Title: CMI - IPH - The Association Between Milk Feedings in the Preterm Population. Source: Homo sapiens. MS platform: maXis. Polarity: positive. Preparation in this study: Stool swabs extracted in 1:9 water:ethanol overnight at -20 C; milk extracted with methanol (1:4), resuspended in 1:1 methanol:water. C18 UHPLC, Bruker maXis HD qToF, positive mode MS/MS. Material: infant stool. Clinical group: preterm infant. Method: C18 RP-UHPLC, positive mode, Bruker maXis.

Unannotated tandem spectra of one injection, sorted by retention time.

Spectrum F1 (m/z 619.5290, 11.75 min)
Peak: 74.097 / 15; Peak: 121.062 / 11; Peak: 123.042 / 37; Peak: 137.059 / 25; Peak: 179.070 / 11; Peak: 179.104 / 10; Peak: 181.085 / 18; Peak: 183.066 / 11; Peak: 189.006 / 14; Peak: 195.100 / 15; Peak: 197.078 / 29; Peak: 209.079 / 26; Peak: 223.096 / 18; Peak: 235.130 / 12; Peak: 237.109 / 12; Peak: 255.124 / 17; Peak: 267.121 / 10; Peak: 281.137 / 12; Peak: 283.113 / 10; Peak: 329.156 / 17; Peak: 341.158 / 10; Peak: 413.979 / 15; Peak: 475.999 / 12; Peak: 477.994 / 12; Peak: 540.009 / 33; Peak: 558.018 / 10; Peak: 617.521 / 10; Peak: 619.530 / 999

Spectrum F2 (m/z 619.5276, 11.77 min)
Peak: 123.041 / 36; Peak: 137.058 / 23; Peak: 177.090 / 11; Peak: 179.068 / 15; Peak: 181.086 / 12; Peak: 183.063 / 13; Peak: 193.084 / 13; Peak: 195.100 / 21; Peak: 197.078 / 20; Peak: 209.078 / 25; Peak: 223.091 / 17; Peak: 237.109 / 18; Peak: 239.089 / 14; Peak: 255.121 / 18; Peak: 267.122 / 16; Peak: 271.118 / 14; Peak: 279.118 / 11; Peak: 283.114 / 14; Peak: 313.160 / 18; Peak: 329.157 / 17; Peak: 341.161 / 14; Peak: 477.992 / 12; Peak: 540.006 / 37; Peak: 558.019 / 14; Peak: 617.420 / 12; Peak: 617.466 / 11; Peak: 617.527 / 11; Peak: 619.528 / 999

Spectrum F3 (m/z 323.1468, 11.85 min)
Peak: 74.097 / 66; Peak: 121.060 / 80; Peak: 123.041 / 93; Peak: 165.052 / 58; Peak: 191.066 / 120; Peak: 193.084 / 260; Peak: 209.081 / 118; Peak: 251.126 / 253; Peak: 265.105 / 127; Peak: 267.115 / 74; Peak: 321.132 / 141; Peak: 321.167 / 157; Peak: 323.147 / 999

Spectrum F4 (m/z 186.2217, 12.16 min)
Peak: 59.931 / 60; Peak: 98.961 / 218; Peak: 99.966 / 48; Peak: 100.957 / 89; Peak: 102.957 / 53; Peak: 104.950 / 49; Peak: 114.956 / 176; Peak: 115.963 / 219; Peak: 116.952 / 115; Peak: 116.972 / 999; Peak: 117.972 / 83; Peak: 118.967 / 412; Peak: 120.965 / 51; Peak: 126.967 / 401; Peak: 127.970 / 43; Peak: 128.963 / 110; Peak: 130.954 / 53; Peak: 132.966 / 44; Peak: 148.961 / 319; Peak: 149.960 / 44; Peak: 150.957 / 367; Peak: 158.957 / 44; Peak: 186.220 / 147
